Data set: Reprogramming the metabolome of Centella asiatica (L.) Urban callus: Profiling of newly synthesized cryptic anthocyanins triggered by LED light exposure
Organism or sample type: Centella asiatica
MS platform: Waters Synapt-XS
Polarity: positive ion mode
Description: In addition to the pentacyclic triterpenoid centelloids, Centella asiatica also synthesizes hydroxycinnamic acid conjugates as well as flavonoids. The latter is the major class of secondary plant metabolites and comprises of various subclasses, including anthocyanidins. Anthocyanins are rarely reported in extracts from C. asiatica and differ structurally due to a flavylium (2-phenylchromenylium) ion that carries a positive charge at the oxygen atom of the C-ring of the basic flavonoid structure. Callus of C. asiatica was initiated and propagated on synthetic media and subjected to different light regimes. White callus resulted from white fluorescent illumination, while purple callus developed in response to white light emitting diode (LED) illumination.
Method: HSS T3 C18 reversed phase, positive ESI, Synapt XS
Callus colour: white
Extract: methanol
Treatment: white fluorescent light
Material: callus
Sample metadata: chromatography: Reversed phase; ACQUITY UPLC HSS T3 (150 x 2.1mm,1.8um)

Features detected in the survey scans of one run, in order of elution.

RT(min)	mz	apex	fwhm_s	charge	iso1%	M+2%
13.17	297.269	2.5e2	3	-	-	-
13.18	158.170	2.2e2	8	-	-	-
13.20	354.319	4.5e2	17	-	-	-
13.20	230.164	2.6e2	4	-	-	-
13.20	166.114	2.8e2	18	-	-	-
13.21	342.135	2.4e2	5	-	-	-
13.21	225.156	2.0e2	8	-	-	-
13.21	337.267	2.1e2	4	-	-	-
13.21	280.119	2.5e2	2	-	-	-
13.22	280.123	3.1e2	2	-	-	-
13.23	170.113	2.2e2	14	-	-	-
13.25	248.195	2.7e2	3	-	-	-
13.25	337.266	2.2e2	2	-	-	-
13.26	297.271	2.9e2	4	-	-	-
13.27	319.256	2.2e2	1	-	-	-
13.28	297.266	2.0e2	3	-	-	-
13.29	280.126	3.0e2	3	-	-	-
13.29	342.134	2.6e2	6	-	-	-
13.29	297.272	2.2e2	4	-	-	-
13.30	194.135	2.4e2	6	-	-	-
13.31	319.251	2.2e2	7	-	-	-
13.31	280.121	2.8e2	2	-	-	-
13.31	242.308	3.4e2	3	-	-	-
13.32	224.149	4.0e2	19	-	-	-
13.33	242.306	2.6e2	12	-	-	-
13.33	199.198	3.2e2	9	-	-	-
13.33	170.114	2.0e2	2	-	-	-
13.33	225.150	2.0e2	3	-	-	-
13.34	329.041	2.0e2	2	-	-	-
13.35	158.110	1.9e2	6	-	-	-
13.35	158.170	1.9e2	3	-	-	-
13.35	230.163	2.9e2	1	-	-	-
13.38	342.139	2.0e2	2	-	-	-
13.39	301.106	2.3e2	2	-	-	-
13.40	225.154	2.3e2	7	-	-	-
13.40	359.276	3.7e2	3	-	-	-
13.40	342.132	2.4e2	4	-	-	-
13.41	280.123	3.3e2	20	-	-	-
13.42	187.145	3.4e2	8	-	-	-
13.42	158.166	1.9e2	1	-	-	-
